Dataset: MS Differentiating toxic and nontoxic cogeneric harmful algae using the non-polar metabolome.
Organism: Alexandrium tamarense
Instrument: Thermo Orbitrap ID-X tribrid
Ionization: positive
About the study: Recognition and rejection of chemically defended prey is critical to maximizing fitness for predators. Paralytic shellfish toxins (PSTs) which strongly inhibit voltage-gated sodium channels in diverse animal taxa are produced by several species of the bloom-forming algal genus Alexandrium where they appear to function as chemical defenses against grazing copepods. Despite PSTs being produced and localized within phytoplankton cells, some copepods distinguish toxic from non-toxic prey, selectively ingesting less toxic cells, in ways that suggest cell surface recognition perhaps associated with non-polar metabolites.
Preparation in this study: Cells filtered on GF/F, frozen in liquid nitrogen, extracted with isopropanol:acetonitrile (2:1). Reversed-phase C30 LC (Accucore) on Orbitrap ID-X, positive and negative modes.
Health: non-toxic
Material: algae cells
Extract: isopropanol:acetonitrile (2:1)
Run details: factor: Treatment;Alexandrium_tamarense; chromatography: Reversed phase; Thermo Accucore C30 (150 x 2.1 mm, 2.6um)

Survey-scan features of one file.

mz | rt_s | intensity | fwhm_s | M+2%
722.510 | 292 | 4.2e5 | 7 | -
738.550 | 292 | 1.1e6 | 6 | -
792.606 | 292 | 1.0e6 | 6 | -
173.449 | 292 | 8.1e5 | 4 | -
607.391 | 292 | 4.4e5 | 5 | -
808.630 | 293 | 8.9e5 | 4 | -
707.491 | 294 | 3.2e6 | 7 | -
758.572 | 294 | 2.3e6 | 4 | 15
763.527 | 295 | 4.0e5 | 4 | -
732.556 | 296 | 7.6e5 | 5 | -
560.467 | 296 | 4.4e5 | 4 | -
731.666 | 297 | 3.9e5 | 5 | -
778.559 | 297 | 6.4e5 | 5 | -
1054.771 | 297 | 5.8e5 | 5 | 26
1068.786 | 297 | 4.0e5 | 5 | 26
870.682 | 298 | 2.5e6 | 4 | 18
479.392 | 298 | 5.2e5 | 17 | -
984.692 | 298 | 4.6e5 | 5 | 29
644.525 | 298 | 3.7e5 | 6 | -
582.509 | 299 | 3.2e6 | 4 | 7
587.465 | 299 | 2.5e6 | 4 | 8
1151.940 | 299 | 5.5e5 | 3 | 31
794.651 | 299 | 4.2e5 | 5 | -
684.547 | 299 | 3.7e5 | 2 | -
479.493 | 300 | 1.9e6 | 5 | 5
436.342 | 300 | 1.7e6 | 16 | 4
566.598 | 300 | 1.5e6 | 5 | 7
492.405 | 300 | 8.1e5 | 21 | -
826.557 | 300 | 8.0e5 | 5 | 14
416.373 | 300 | 6.0e5 | 14 | -
1030.771 | 300 | 4.8e5 | 4 | 26
848.539 | 300 | 4.8e5 | 4 | 12
405.213 | 300 | 3.7e5 | 17 | -
580.614 | 300 | 8.3e5 | 6 | 10
656.525 | 301 | 2.1e6 | 6 | 10
687.496 | 301 | 2.0e6 | 5 | 9
661.480 | 301 | 1.0e6 | 6 | 10
770.651 | 301 | 8.0e5 | 5 | 12
710.572 | 301 | 8.1e5 | 5 | 10
735.727 | 303 | 8.5e5 | 4 | 14
944.718 | 303 | 3.6e5 | 8 | -
478.389 | 305 | 1.4e6 | 20 | -
692.619 | 305 | 8.9e5 | 5 | 9
684.556 | 305 | 5.1e5 | 8 | -
650.572 | 305 | 4.1e5 | 4 | -
632.525 | 305 | 2.9e6 | 6 | 10
637.480 | 305 | 1.4e6 | 5 | 9
588.499 | 305 | 8.4e5 | 7 | 10
706.635 | 305 | 6.6e5 | 4 | 11
660.556 | 306 | 4.6e5 | 5 | 11
679.598 | 306 | 4.1e5 | 6 | 15
696.650 | 307 | 9.3e5 | 4 | 10
413.266 | 307 | 8.0e5 | 20 | -
705.614 | 307 | 7.5e5 | 6 | 11
1006.771 | 309 | 6.8e5 | 4 | 27
964.724 | 309 | 4.3e5 | 6 | 16
800.617 | 309 | 6.5e5 | 4 | 9
572.525 | 309 | 4.5e5 | 4 | -
1020.786 | 309 | 4.3e5 | 4 | 26
620.682 | 309 | 4.0e5 | 6 | -
684.203 | 310 | 3.0e6 | 4 | 32
936.692 | 310 | 4.5e5 | 5 | 16
663.454 | 311 | 6.8e5 | 5 | -
708.512 | 311 | 7.9e5 | 5 | -
658.541 | 311 | 6.4e5 | 9 | 13
784.588 | 312 | 4.7e5 | 6 | -
761.677 | 312 | 1.0e6 | 6 | -
1263.737 | 312 | 6.0e5 | 5 | 29
1014.739 | 313 | 9.5e5 | 4 | 25
991.663 | 313 | 4.2e5 | 4 | 24
741.575 | 314 | 1.4e6 | 5 | 11
1056.786 | 314 | 1.3e6 | 5 | 32
1070.802 | 314 | 1.0e6 | 5 | 22
764.640 | 314 | 4.4e5 | 4 | -
736.620 | 314 | 3.7e5 | 4 | -
624.640 | 315 | 2.6e6 | 4 | 7
638.656 | 315 | 2.1e6 | 4 | 10
986.708 | 315 | 1.8e6 | 4 | 25
582.593 | 315 | 1.2e6 | 4 | 9
681.468 | 315 | 5.2e5 | 4 | -
566.514 | 315 | 4.6e5 | 3 | -
537.535 | 315 | 3.7e6 | 4 | 8
636.556 | 315 | 3.4e6 | 4 | 10
1068.669 | 315 | 1.5e6 | 4 | 28
928.664 | 315 | 1.0e6 | 3 | 29
794.591 | 315 | 9.4e5 | 4 | -
289.216 | 315 | 6.9e5 | 4 | -
521.456 | 315 | 4.6e5 | 3 | -
573.488 | 316 | 3.3e6 | 4 | 10
335.258 | 316 | 1.1e6 | 4 | -
313.274 | 316 | 1.0e6 | 3 | -
629.454 | 316 | 9.1e5 | 4 | -
1199.016 | 316 | 9.1e5 | 4 | 28
562.483 | 316 | 8.4e5 | 4 | -
633.557 | 316 | 7.3e5 | 4 | -
590.514 | 316 | 6.1e5 | 4 | -
652.532 | 316 | 5.2e5 | 4 | -
538.483 | 316 | 4.9e5 | 4 | -
1010.708 | 316 | 4.4e5 | 4 | -
522.597 | 316 | 1.1e6 | 4 | -
977.600 | 316 | 5.9e5 | 5 | 20
173.448 | 316 | 4.1e5 | 16 | -
1815.212 | 317 | 7.1e5 | 4 | -
1587.134 | 317 | 4.5e5 | 6 | 88
1500.029 | 317 | 2.0e6 | 4 | 68
799.605 | 317 | 4.4e5 | 4 | -
1522.011 | 318 | 3.5e6 | 4 | 82
792.575 | 318 | 1.2e6 | 6 | -
1545.087 | 318 | 1.1e6 | 4 | 67
1482.018 | 318 | 7.7e5 | 4 | 73
982.627 | 318 | 6.9e5 | 7 | -
532.439 | 318 | 1.6e6 | 5 | -
954.595 | 318 | 1.5e6 | 6 | 22
1055.656 | 318 | 4.3e5 | 4 | -
1013.659 | 318 | 4.0e5 | 7 | -
634.541 | 319 | 3.2e6 | 5 | 10
894.528 | 319 | 1.6e6 | 5 | -
515.413 | 319 | 6.5e5 | 6 | -
560.471 | 319 | 6.1e5 | 5 | -
1142.823 | 319 | 4.9e5 | 5 | 28
1864.129 | 319 | 4.4e5 | 4 | 77
966.682 | 319 | 3.7e5 | 10 | -
659.572 | 320 | 8.2e5 | 5 | -
1841.052 | 320 | 1.4e6 | 4 | 61
1088.834 | 320 | 7.9e5 | 4 | 29
1840.049 | 320 | 7.6e5 | 4 | -
887.569 | 320 | 6.6e5 | 8 | 25
950.687 | 320 | 5.8e5 | 12 | -
881.542 | 320 | 3.9e5 | 8 | -
1727.121 | 321 | 1.7e6 | 4 | 81
1905.173 | 321 | 5.9e5 | 5 | -
1548.027 | 321 | 4.6e5 | 4 | -
1012.664 | 321 | 1.1e6 | 3 | -
840.573 | 321 | 5.6e5 | 4 | -
998.648 | 322 | 2.6e6 | 3 | 11
1572.026 | 322 | 2.1e6 | 3 | 65
983.630 | 322 | 4.6e5 | 8 | -
564.535 | 322 | 1.7e6 | 4 | 11
1595.102 | 322 | 7.7e5 | 3 | 84
1550.042 | 322 | 6.1e5 | 4 | 91
546.524 | 322 | 5.2e5 | 4 | -
1532.034 | 322 | 5.2e5 | 3 | 75
788.619 | 322 | 4.4e5 | 4 | -
526.519 | 323 | 2.3e6 | 4 | -
624.507 | 323 | 1.0e6 | 2 | -
1835.065 | 323 | 5.5e5 | 3 | 50
924.692 | 323 | 4.7e5 | 5 | 27
714.521 | 323 | 1.0e6 | 4 | -
685.551 | 323 | 6.8e5 | 3 | -
908.740 | 323 | 5.6e5 | 4 | -
731.484 | 323 | 4.8e5 | 7 | -
756.635 | 324 | 3.0e6 | 4 | 16
679.470 | 324 | 1.0e6 | 7 | -
385.274 | 324 | 7.1e5 | 7 | -
801.607 | 324 | 5.2e5 | 9 | -
680.474 | 324 | 4.7e5 | 6 | -
728.619 | 324 | 4.4e5 | 8 | -
623.503 | 325 | 2.8e6 | 5 | 9
1299.047 | 325 | 1.7e6 | 4 | 46
948.671 | 325 | 7.2e5 | 10 | -
311.237 | 325 | 6.1e5 | 5 | -
1566.039 | 325 | 3.5e6 | 3 | 61
1588.021 | 325 | 9.9e5 | 4 | 74
1611.097 | 325 | 6.6e5 | 4 | 70
173.449 | 325 | 5.4e5 | 4 | -
702.547 | 325 | 5.0e5 | 8 | -
1653.144 | 325 | 4.6e5 | 4 | 88
860.661 | 325 | 3.9e5 | 4 | -
971.593 | 325 | 3.9e5 | 4 | -
1026.653 | 326 | 2.9e6 | 6 | 24
1850.057 | 326 | 1.9e6 | 3 | -
882.546 | 326 | 5.3e5 | 4 | -
868.535 | 326 | 2.1e6 | 4 | 30
947.514 | 326 | 1.8e6 | 6 | 28
881.543 | 326 | 5.4e5 | 4 | -
742.635 | 326 | 4.8e5 | 3 | -
1040.668 | 326 | 3.6e5 | 6 | -
939.548 | 327 | 1.7e6 | 7 | 16
632.525 | 327 | 9.7e5 | 6 | -
693.614 | 327 | 9.3e5 | 5 | -
1854.064 | 327 | 7.0e5 | 4 | -
921.538 | 327 | 5.6e5 | 7 | -
970.590 | 327 | 5.4e5 | 6 | -
910.524 | 327 | 3.9e5 | 4 | -
1615.040 | 327 | 3.7e5 | 3 | -
923.553 | 327 | 2.2e6 | 4 | -
779.565 | 327 | 1.4e6 | 4 | -
339.289 | 327 | 8.5e5 | 5 | -
923.517 | 327 | 8.3e5 | 6 | -
1377.006 | 327 | 4.7e5 | 5 | -
1592.055 | 327 | 4.3e5 | 4 | -
1325.063 | 327 | 3.9e5 | 3 | -
1330.018 | 328 | 2.2e6 | 4 | 36
667.530 | 328 | 1.4e6 | 4 | 16
649.519 | 328 | 6.8e5 | 4 | -
1028.658 | 328 | 5.7e5 | 2 | -
711.567 | 328 | 4.9e5 | 5 | -
782.593 | 328 | 4.8e5 | 6 | -
1054.776 | 328 | 4.2e5 | 5 | -
719.630 | 328 | 2.0e6 | 5 | 14
